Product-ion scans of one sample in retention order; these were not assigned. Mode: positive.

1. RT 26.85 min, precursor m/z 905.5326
n	mz	int %
1	459.2175	23
2	479.1630	31
3	480.1688	16
4	493.1786	27
5	494.1857	35
6	495.1906	25
7	567.2153	53
8	568.2186	19
9	569.2141	16
10	626.2283	15
11	627.2363	62
12	628.2386	26
13	629.2354	21
14	905.5338	100

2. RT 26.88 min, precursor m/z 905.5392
n	mz	int %
1	459.2176	22
2	479.1633	30
3	480.1683	16
4	493.1789	27
5	494.1856	34
6	495.1920	25
7	567.2159	50
8	568.2192	19
9	569.2143	17
10	626.2291	14
11	627.2363	64
12	628.2393	27
13	629.2350	22
14	905.5344	100

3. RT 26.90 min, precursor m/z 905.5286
n	mz	int %
1	459.2172	25
2	479.1626	32
3	480.1680	17
4	493.1783	29
5	494.1849	41
6	495.1910	25
7	567.2151	54
8	568.2186	19
9	569.2133	17
10	626.2286	15
11	627.2360	68
12	628.2388	26
13	629.2347	22
14	905.5331	100

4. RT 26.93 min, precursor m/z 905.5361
n	mz	int %
1	459.2170	21
2	479.1631	25
3	480.1680	15
4	493.1786	23
5	494.1856	34
6	495.1910	24
7	567.2153	51
8	568.2186	18
9	569.2134	17
10	626.2286	15
11	627.2362	64
12	628.2388	26
13	629.2344	21
14	905.5333	100

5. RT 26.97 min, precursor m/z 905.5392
n	mz	int %
1	459.2173	24
2	479.1631	29
3	480.1683	16
4	493.1789	25
5	494.1857	38
6	495.1909	26
7	539.1837	14
8	567.2153	50
9	568.2183	20
10	569.2139	17
11	627.2360	65
12	628.2380	27
13	629.2348	23
14	905.5334	100

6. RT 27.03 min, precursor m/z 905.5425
n	mz	int %
1	459.2185	24
2	479.1638	31
3	480.1693	17
4	493.1801	28
5	494.1865	36
6	495.1917	25
7	567.2166	52
8	568.2197	19
9	569.2144	17
10	626.2297	16
11	627.2371	69
12	628.2393	25
13	629.2357	23
14	905.5347	100

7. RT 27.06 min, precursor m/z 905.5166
n	mz	int %
1	459.2177	35
2	479.1634	47
3	480.1685	24
4	493.1787	43
5	494.1860	58
6	495.1915	41
7	539.1846	22
8	567.2156	75
9	568.2184	30
10	569.2147	26
11	626.2289	23
12	627.2363	100
13	628.2384	40
14	629.2350	33

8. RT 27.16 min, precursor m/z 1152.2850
n	mz	int %
1	1151.2832	83
2	1152.2841	100

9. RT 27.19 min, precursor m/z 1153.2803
n	mz	int %
1	1151.2820	70
2	1153.2822	100

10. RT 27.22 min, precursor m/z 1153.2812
n	mz	int %
1	1151.2814	67
2	1153.2808	100

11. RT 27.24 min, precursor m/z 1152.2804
n	mz	int %
1	73.0468	1
2	355.0711	1
3	1152.2809	100

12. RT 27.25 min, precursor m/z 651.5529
n	mz	int %
1	649.4480	5
2	651.5522	100

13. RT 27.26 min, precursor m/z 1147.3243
n	mz	int %
1	73.0467	90
2	207.0324	33
3	266.9987	73
4	281.0511	66
5	282.0516	21
6	285.0100	21
7	299.0632	31
8	341.0177	26
9	355.0696	100
10	356.0699	28
11	371.1011	76
12	372.1025	26
13	429.0881	45
14	445.1183	24

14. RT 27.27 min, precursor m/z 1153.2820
n	mz	int %
1	1151.2803	68
2	1153.2797	100

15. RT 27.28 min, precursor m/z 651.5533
n	mz	int %
1	649.4471	4
2	651.5526	100

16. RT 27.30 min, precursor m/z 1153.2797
n	mz	int %
1	1151.2806	68
2	1153.2800	100

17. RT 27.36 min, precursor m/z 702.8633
n	mz	int %
1	90.9768	41
2	158.9645	12
3	226.9517	100
4	227.9552	4
5	294.9398	9
6	362.9267	22
7	430.9139	7

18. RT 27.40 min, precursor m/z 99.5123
n	mz	int %
1	55.9344	12
2	57.9347	16
3	59.9302	11
4	72.9370	47
5	77.9987	36
6	78.9991	17
7	81.9375	23
8	82.9966	14
9	87.0041	100
10	88.0043	46
11	89.0019	23
12	96.0092	13
13	97.0096	36
14	98.0063	15

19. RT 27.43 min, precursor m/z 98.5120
n	mz	int %
1	55.9344	10
2	57.9347	8
3	72.9370	41
4	77.9986	42
5	78.9989	8
6	81.9371	20
7	82.9965	20
8	86.0062	5
9	87.0040	100
10	88.0040	20
11	89.0018	5
12	90.9477	4
13	96.0092	13
14	97.0092	13

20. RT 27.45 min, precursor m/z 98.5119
n	mz	int %
1	55.9342	5
2	68.9934	8
3	72.9370	29
4	77.9987	49
5	78.9987	5
6	81.9372	14
7	82.9964	22
8	86.0061	5
9	87.0039	100
10	88.0042	13
11	89.0021	3
12	96.0096	16
13	96.9998	4
14	97.0095	8

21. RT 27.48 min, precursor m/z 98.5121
n	mz	int %
1	55.9343	5
2	68.9933	10
3	72.9370	28
4	77.9986	57
5	78.9988	4
6	81.9373	16
7	82.9964	29
8	86.0064	5
9	87.0039	100
10	88.0042	10
11	89.0019	3
12	96.0093	15
13	96.9995	5
14	97.0095	4

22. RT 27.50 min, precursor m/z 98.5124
n	mz	int %
1	55.9344	5
2	68.9933	11
3	72.9370	31
4	77.0009	3
5	77.9986	61
6	78.9988	4
7	81.9372	18
8	82.9964	29
9	86.0062	5
10	87.0039	100
11	88.0043	7
12	96.0093	15
13	96.9996	5
14	97.0094	5

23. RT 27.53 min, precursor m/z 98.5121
n	mz	int %
1	55.9342	4
2	68.9935	12
3	72.9371	26
4	77.0011	3
5	77.9987	58
6	78.9988	3
7	81.9374	14
8	82.9965	27
9	86.0062	5
10	87.0040	100
11	88.0042	6
12	96.0094	13
13	96.9996	4
14	97.0094	3

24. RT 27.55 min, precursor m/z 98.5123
n	mz	int %
1	55.9343	5
2	68.9933	9
3	72.9371	27
4	77.0009	3
5	77.9986	60
6	78.9991	3
7	81.9376	14
8	82.9964	30
9	86.0063	6
10	87.0040	100
11	88.0045	7
12	96.0094	13
13	96.9998	6
14	97.0093	4

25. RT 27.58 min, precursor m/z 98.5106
n	mz	int %
1	55.9342	11
2	57.9347	2
3	68.9934	6
4	72.9370	40
5	77.9987	45
6	78.9994	3
7	81.9374	23
8	82.9964	22
9	86.0061	4
10	87.0040	100
11	88.0044	5
12	90.9482	2
13	96.0093	17
14	97.0095	3

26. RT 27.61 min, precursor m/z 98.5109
n	mz	int %
1	55.9343	4
2	68.9934	7
3	72.9370	28
4	77.0010	2
5	77.9987	52
6	78.9984	2
7	81.9374	19
8	82.9965	20
9	86.0062	5
10	87.0039	100
11	88.0043	5
12	96.0093	15
13	96.9995	4
14	97.0088	2

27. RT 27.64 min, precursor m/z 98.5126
n	mz	int %
1	55.9343	9
2	68.9934	4
3	72.9370	44
4	77.0009	3
5	77.9986	42
6	78.9989	3
7	81.9374	19
8	82.9965	20
9	86.0063	3
10	87.0039	100
11	88.0042	5
12	90.9475	3
13	96.0091	16
14	96.9995	3

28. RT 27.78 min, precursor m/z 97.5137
n	mz	int %
1	55.9342	10
2	68.9934	7
3	70.9415	3
4	72.9370	34
5	77.9987	43
6	81.9373	19
7	82.9966	18
8	86.0066	5
9	87.0040	100
10	88.0046	3
11	90.9480	3
12	96.0094	21

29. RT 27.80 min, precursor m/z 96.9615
n	mz	int %
1	55.9342	7
2	68.9932	6
3	72.9370	23
4	77.0011	3
5	77.9986	39
6	81.9374	17
7	82.9964	19
8	86.0063	6
9	87.0039	100
10	90.9472	3

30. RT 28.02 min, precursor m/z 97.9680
n	mz	int %
1	55.9346	8
2	68.9937	4
3	72.9371	34
4	77.9987	34
5	81.9373	18
6	82.9964	17
7	86.0065	5
8	87.0041	100
9	88.0039	4
10	96.0093	14

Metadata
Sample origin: Pseudo-nitzschia multistriata
Instrument: Bruker Daltonics maXis series
Run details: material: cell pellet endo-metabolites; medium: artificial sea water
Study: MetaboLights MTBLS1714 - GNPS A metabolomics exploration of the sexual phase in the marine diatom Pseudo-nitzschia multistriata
